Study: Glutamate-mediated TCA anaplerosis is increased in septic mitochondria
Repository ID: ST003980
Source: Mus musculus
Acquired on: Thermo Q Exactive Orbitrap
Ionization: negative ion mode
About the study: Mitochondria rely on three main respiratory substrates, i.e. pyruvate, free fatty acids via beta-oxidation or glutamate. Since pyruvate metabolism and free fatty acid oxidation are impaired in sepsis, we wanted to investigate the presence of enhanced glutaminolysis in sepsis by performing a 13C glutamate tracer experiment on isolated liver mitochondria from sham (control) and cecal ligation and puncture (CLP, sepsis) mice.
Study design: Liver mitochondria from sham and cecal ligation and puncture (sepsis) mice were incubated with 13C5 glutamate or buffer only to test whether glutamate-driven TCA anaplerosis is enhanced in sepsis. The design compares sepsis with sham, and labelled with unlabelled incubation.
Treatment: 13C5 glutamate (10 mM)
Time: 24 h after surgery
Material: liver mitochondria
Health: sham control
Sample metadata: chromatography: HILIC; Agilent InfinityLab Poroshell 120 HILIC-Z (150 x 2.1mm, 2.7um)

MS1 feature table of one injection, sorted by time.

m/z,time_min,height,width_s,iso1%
436.088,8.82,3.1e5,7,15
396.070,8.83,4.9e5,5,14
118.970,8.83,3.7e5,8,-
146.983,8.84,8.1e5,4,-
300.041,8.84,4.6e5,11,-
148.980,8.84,2.2e5,5,-
139.081,8.85,4.7e6,3,-
243.100,8.85,6.5e5,22,13
420.114,8.85,4.6e5,5,17
247.015,8.85,2.9e5,6,-
227.141,8.86,4.4e6,8,12
229.013,8.86,1.7e6,9,-
201.039,8.86,1.2e6,5,6
208.984,8.86,6.4e5,5,-
431.143,8.86,2.5e5,6,-
265.082,8.86,2.4e5,12,-
171.028,8.87,2.2e6,6,6
92.035,8.87,6.6e5,7,-
253.032,8.87,2.3e5,8,-
263.077,8.87,2.1e5,6,-
178.973,8.88,8.9e5,33,-
280.169,8.88,3.6e5,29,-
251.095,8.88,2.7e5,6,-
221.084,8.90,6.0e5,8,-
309.144,8.90,3.5e5,21,-
138.077,8.90,2.4e5,8,-
116.051,8.91,4.5e5,9,-
289.034,8.91,3.5e5,10,-
225.065,8.91,2.0e5,10,-
245.067,8.92,1.6e6,8,-
138.075,8.92,9.2e5,8,5
251.105,8.92,2.3e5,38,-
285.087,8.93,9.6e5,9,-
295.123,8.93,3.4e5,6,-
99.009,8.94,3.7e5,6,-
245.115,8.95,3.1e6,8,11
191.011,8.95,7.6e5,11,-
250.132,8.95,5.4e5,9,-
307.105,8.95,3.5e5,8,-
218.030,8.95,3.2e5,9,-
193.008,8.95,2.5e5,10,-
267.097,8.95,2.2e5,9,-
267.112,8.95,2.1e5,6,-
128.036,8.96,4.9e6,9,6
132.049,8.96,2.8e6,8,17
289.094,8.96,2.7e6,6,-
475.170,8.96,1.1e6,8,17
253.012,8.96,1.0e6,9,-
231.051,8.96,3.8e5,8,-
284.078,8.96,3.5e5,6,-
231.030,8.96,3.4e5,8,-
155.034,8.96,2.8e5,9,-
371.098,8.96,2.7e5,6,-
214.053,8.96,2.3e5,9,-
275.065,8.96,2.0e5,8,-
259.082,8.97,2.3e6,9,4
297.059,8.97,9.3e5,9,-
323.126,8.97,5.2e5,8,17
379.063,8.97,3.0e5,10,-
291.042,8.97,3.0e5,9,-
210.039,8.98,3.9e5,9,-
341.086,8.98,2.2e5,10,-
192.053,8.99,4.5e5,9,-
690.211,9.00,7.0e5,9,28
151.063,9.02,4.4e6,16,-
275.090,9.02,9.5e5,9,12
330.168,9.02,2.2e5,8,-
297.071,9.05,3.0e5,9,-
277.087,9.06,4.2e5,8,14
261.125,9.08,4.7e5,9,13
259.023,9.09,1.5e6,13,6
220.120,9.09,7.8e5,8,11
341.027,9.09,2.1e5,11,-
202.030,9.09,2.1e5,113,-
450.099,9.09,2.0e5,9,-
322.115,9.10,2.8e6,8,13
368.095,9.10,1.3e6,8,15
202.027,9.10,4.6e5,107,-
404.119,9.10,2.4e5,8,-
127.015,9.12,2.1e6,35,-
133.052,9.14,3.4e6,8,-
185.044,9.14,3.4e6,18,-
201.026,9.14,3.2e6,131,-
218.007,9.14,2.7e5,73,20
171.007,9.16,1.5e6,11,-
287.995,9.16,2.1e5,70,-
157.012,9.18,4.3e5,42,-
282.959,9.20,2.1e5,53,-
353.041,9.20,2.0e5,8,-
249.056,9.21,2.2e6,10,9
271.038,9.22,1.1e6,9,8
171.078,9.22,4.2e5,10,-
187.042,9.22,2.0e5,62,-
259.131,9.23,4.5e5,10,11
203.024,9.26,4.6e5,126,-
381.011,9.26,2.6e5,31,-
325.018,9.26,1.9e5,33,-
265.120,9.27,3.4e6,18,15
421.077,9.27,4.7e5,11,-
347.124,9.27,3.4e5,16,-
221.094,9.27,2.9e5,18,-
299.007,9.28,5.8e5,66,-
387.028,9.29,4.6e5,25,-
305.024,9.30,1.3e6,32,-
345.277,9.30,2.1e5,63,-
151.063,9.31,4.2e6,12,-
217.004,9.32,4.1e6,40,-
261.030,9.33,3.0e5,109,-
300.050,9.34,5.7e5,15,11
185.044,9.35,4.5e6,28,-
279.136,9.35,5.7e5,22,-
311.087,9.35,2.7e5,8,-
289.105,9.36,7.9e5,8,15
283.030,9.40,5.7e5,113,-
235.110,9.40,4.8e5,15,15
155.002,9.41,4.0e5,151,-
278.116,9.41,3.7e5,9,15
156.991,9.41,3.1e5,253,-
95.025,9.41,2.3e5,429,-
110.986,9.44,4.6e6,3,-
291.103,9.45,2.7e5,9,-
94.030,9.46,1.4e6,434,-
119.035,9.46,9.2e5,15,-
162.020,9.46,6.6e5,77,9
226.146,9.46,2.9e5,283,-
113.025,9.46,2.6e5,513,-
168.067,9.46,2.3e5,75,-
151.063,9.47,4.3e6,9,-
122.025,9.47,1.8e6,283,-
105.038,9.47,1.5e6,266,-
136.041,9.47,5.7e5,442,10
150.056,9.47,3.6e5,246,-
163.004,9.47,2.8e5,21,-
119.025,9.47,2.0e5,76,-
273.147,9.54,4.1e5,8,15
350.042,9.54,2.7e5,13,-
272.090,9.55,8.1e5,10,10
410.063,9.55,4.5e5,14,-
274.980,9.55,2.5e5,18,-
440.053,9.55,4.4e5,8,13
75.009,9.56,2.0e6,368,-
360.125,9.56,3.2e5,11,19
214.971,9.56,3.1e5,21,-
462.035,9.56,2.9e5,8,-
169.062,9.56,2.8e5,214,-
212.934,9.58,4.6e5,11,-
294.185,9.58,2.7e5,16,-
192.989,9.59,5.0e6,18,3
244.961,9.59,2.8e6,12,3
237.015,9.59,2.5e6,18,6
260.105,9.59,8.9e5,13,12
453.103,9.59,8.6e5,14,16
168.944,9.59,5.1e5,19,-
326.964,9.59,4.5e5,13,-
223.000,9.59,3.5e5,63,-
208.984,9.59,2.5e5,19,-
151.063,9.60,4.6e6,6,-
296.974,9.60,1.1e6,22,6
274.993,9.60,1.1e6,20,-
222.979,9.60,4.1e5,9,-
285.038,9.60,3.2e5,16,-
378.936,9.60,3.1e5,11,-
268.976,9.60,2.3e5,16,-
230.945,9.61,2.6e5,16,-
374.195,9.61,2.3e5,11,-
290.958,9.61,2.0e5,16,-
378.978,9.62,2.3e5,24,-
192.977,9.62,2.0e5,16,-
188.963,9.63,2.3e5,14,-
166.018,9.66,2.1e5,9,-
319.019,9.67,4.8e5,22,-
151.063,9.68,4.7e6,3,-
217.004,9.68,3.2e6,38,-
119.035,9.69,1.0e6,21,-
151.063,9.71,4.2e6,4,-
288.121,9.73,3.1e5,11,-
341.110,9.78,5.0e6,127,-
126.031,9.79,2.7e5,381,-
483.135,9.81,8.3e5,113,-
342.113,9.81,6.6e5,120,18
423.114,9.81,4.1e5,66,-
151.063,9.82,4.9e6,8,-
169.012,9.82,2.4e5,28,-
127.015,9.83,2.2e6,31,-
159.103,9.83,2.0e6,383,-
217.084,9.83,3.0e5,11,-
178.052,9.83,2.0e5,222,-
401.132,9.86,2.3e6,125,16
279.085,9.86,9.6e5,12,11
311.108,9.88,5.1e5,12,16
195.964,9.92,2.5e5,14,-
278.163,9.94,2.2e5,9,-
273.147,9.95,9.8e5,9,14
304.131,9.96,1.0e6,8,18
164.003,9.97,8.5e5,11,-
322.046,9.97,2.2e5,17,-
151.063,9.99,4.6e6,8,-
133.992,9.99,3.5e5,12,-
274.121,10.00,1.1e6,18,16
119.947,10.04,2.9e5,18,-
404.106,10.05,9.1e5,15,13
219.978,10.05,2.3e5,15,-
225.995,10.05,2.2e5,15,-
151.063,10.06,4.3e6,4,-
146.966,10.06,2.5e6,8,-
143.992,10.06,2.5e6,16,2
188.018,10.06,2.4e6,16,5
127.015,10.06,1.7e6,5,-
236.041,10.06,3.7e5,16,-
326.194,10.06,3.1e5,7,-
124.984,10.06,2.0e5,6,-
130.051,10.09,7.1e5,15,6
245.115,10.14,3.1e6,12,10
267.097,10.14,1.0e6,11,12
151.063,10.15,4.6e6,4,-
119.035,10.18,7.3e5,2,-
231.099,10.22,2.1e6,12,12
253.082,10.22,2.1e6,10,-
306.147,10.22,1.1e6,11,-
335.085,10.22,3.6e5,10,13
213.089,10.23,1.1e6,11,-
116.072,10.25,4.9e5,11,-
119.035,10.26,8.7e5,7,-
305.019,10.26,2.2e5,7,-
187.109,10.27,3.7e5,146,-
134.025,10.27,2.3e5,421,-
174.020,10.27,2.1e5,269,-
662.103,10.29,6.2e5,7,25
540.056,10.29,2.1e5,6,-
127.015,10.32,2.0e6,202,-
110.976,10.32,9.0e5,10,-
300.194,10.32,2.3e5,10,-
119.035,10.33,8.5e5,7,-
87.009,10.33,8.0e5,265,-
160.999,10.33,4.8e5,43,-
136.992,10.33,2.6e5,12,-
445.158,10.35,4.7e5,101,-
263.072,10.39,2.3e6,13,9
293.152,10.40,2.6e6,19,-
173.045,10.40,1.9e6,139,-
316.153,10.40,2.3e5,11,-
259.023,10.41,4.0e5,17,-
330.168,10.42,2.3e5,11,-
255.049,10.43,7.4e5,88,-
106.070,10.43,5.0e5,143,-
286.178,10.43,4.3e5,25,18
349.050,10.43,3.9e5,50,-
375.155,10.43,2.1e5,19,-
233.067,10.43,4.8e5,127,-
393.156,10.43,3.9e5,8,-
357.179,10.44,6.7e5,9,18
294.155,10.44,4.0e5,20,-
417.201,10.45,2.2e5,9,21
442.269,10.48,3.5e5,12,22
502.290,10.48,2.2e5,11,27
201.089,10.51,7.0e5,9,9
313.101,10.51,2.9e5,8,-
295.095,10.52,1.5e6,13,15
277.124,10.52,1.3e6,8,11
343.131,10.53,8.8e5,15,-
331.142,10.53,4.8e5,13,16
296.185,10.55,3.0e5,45,-
119.035,10.61,5.9e5,6,-
290.116,10.62,8.2e5,15,14
311.108,10.62,5.8e5,15,16
227.055,10.62,2.3e5,44,-
277.093,10.63,2.8e5,70,-
625.162,10.68,2.9e5,7,24
302.137,10.70,2.2e5,12,-
201.125,10.71,3.1e5,14,-
141.014,10.71,2.0e5,30,-
327.119,10.72,3.3e5,14,16
119.035,10.73,8.0e5,8,-
314.210,10.73,5.4e5,10,16
267.047,10.74,1.0e6,100,-
311.074,10.74,2.6e5,43,-
229.070,10.75,2.8e6,41,8
103.039,10.76,2.9e5,9,-
103.042,10.79,2.3e5,10,-
277.087,10.82,2.6e6,14,12
282.104,10.82,1.3e6,8,5
126.905,10.83,1.5e6,25,-
143.022,10.86,2.4e5,273,-
732.220,10.86,2.1e5,17,-
263.013,10.87,3.1e5,198,-
119.035,10.88,8.3e5,5,-
230.177,10.88,5.5e5,136,-
234.136,10.88,3.7e5,48,11
223.021,10.90,2.3e6,269,8
345.017,10.91,2.1e5,93,-
375.155,10.93,4.7e5,15,20
122.061,10.94,2.3e5,208,-
126.905,10.95,2.1e6,6,-
323.030,10.96,3.0e6,12,10
183.028,10.97,3.7e5,84,-
300.194,10.98,2.9e5,19,-
246.056,10.99,2.0e5,11,-
331.092,11.02,3.1e5,14,-
126.905,11.04,2.2e6,5,-
103.042,11.04,2.0e5,8,-
309.110,11.05,3.3e6,15,16
314.127,11.05,4.1e5,14,-
330.205,11.06,2.8e5,23,-
391.114,11.06,2.6e5,14,-
311.160,11.14,1.7e6,20,15
185.167,11.14,4.8e5,19,12
201.125,11.15,3.6e5,13,13
327.119,11.16,3.9e5,13,-
393.163,11.16,2.8e5,20,-
117.056,11.17,2.0e6,47,-
355.186,11.17,3.0e5,19,-
263.072,11.19,1.1e6,10,9
285.054,11.19,7.1e5,11,10
299.069,11.19,5.2e5,12,-
199.060,11.19,4.0e5,43,-
245.061,11.20,8.5e5,11,9
119.035,11.23,6.1e5,13,-
130.088,11.24,2.8e5,25,-
126.905,11.26,4.0e6,12,-
264.148,11.26,1.6e6,15,-
281.113,11.26,5.1e5,14,12
270.168,11.26,2.7e5,14,-
337.045,11.27,1.0e6,8,11
315.043,11.27,2.1e5,13,-
87.045,11.27,3.4e6,30,-
104.044,11.27,1.7e6,66,-
304.131,11.28,4.0e5,18,22
362.052,11.29,5.7e5,9,12
341.134,11.29,2.0e5,14,24
261.129,11.35,2.4e6,21,12
121.030,11.36,1.5e6,308,-
105.045,11.36,2.5e5,57,-
87.045,11.39,3.7e6,5,-
212.076,11.40,3.4e6,87,-
260.072,11.40,2.8e5,11,-
219.045,11.41,5.5e5,12,9
151.063,11.43,2.0e6,8,-
317.077,11.45,3.1e5,9,15
180.067,11.46,2.1e5,11,-
295.095,11.47,1.1e6,9,13
331.092,11.47,4.7e5,12,16
277.084,11.47,3.5e5,9,19
119.035,11.48,4.7e5,4,-
87.045,11.49,4.6e6,6,-
309.110,11.49,2.4e6,12,16
119.035,11.56,5.0e5,6,-
126.905,11.57,3.4e6,8,-
151.063,11.58,1.7e6,3,-
296.185,11.62,4.5e5,77,-
126.905,11.63,3.7e6,6,-
103.042,11.66,2.5e5,11,-
317.127,11.66,2.0e5,16,20
151.063,11.67,1.6e6,9,-
264.148,11.68,2.5e6,14,-
281.113,11.68,7.6e5,14,-
363.116,11.68,2.0e5,14,-
126.905,11.69,3.6e6,6,-
341.134,11.69,3.0e5,13,17
370.200,11.70,2.6e5,11,-
131.035,11.71,9.2e5,14,-
213.039,11.71,9.0e5,12,9
99.009,11.72,1.5e6,14,5
119.035,11.72,5.0e5,4,-
215.141,11.74,2.4e5,13,-
126.905,11.76,3.9e6,7,-
286.130,11.76,2.4e5,13,-
189.035,11.80,2.0e5,10,-
273.110,11.81,6.9e5,9,12
126.905,11.83,3.6e6,6,-
151.063,11.84,1.3e6,4,-
116.929,11.85,2.9e6,25,-
115.921,11.85,2.8e6,20,-
199.060,11.90,4.4e5,49,10
212.076,11.93,4.1e6,35,-
117.056,11.93,2.7e6,53,5
151.063,11.93,1.3e6,4,-
119.035,11.93,4.7e5,8,-
121.030,12.00,2.0e6,126,-
151.063,12.00,1.0e6,4,-
137.025,12.00,3.0e5,244,-
96.977,12.01,4.0e5,134,-
119.035,12.08,4.0e5,2,-
218.104,12.14,1.3e6,12,11
115.921,12.18,3.6e6,4,-
129.056,12.19,1.3e6,14,6
200.166,12.19,3.1e5,82,-
212.076,12.21,4.5e6,14,-
115.921,12.23,4.4e6,2,-
151.063,12.24,7.4e5,4,-
352.160,12.25,3.5e5,33,-
126.905,12.26,1.3e6,27,-
115.921,12.27,4.5e6,7,-
151.063,12.30,7.0e5,3,-
119.035,12.31,4.7e5,5,-
114.934,12.31,2.2e5,30,-
116.929,12.32,4.2e6,15,-
110.976,12.32,1.2e6,145,-
99.926,12.32,9.9e5,35,-
100.934,12.32,9.5e5,35,-
428.061,12.32,7.5e5,10,14
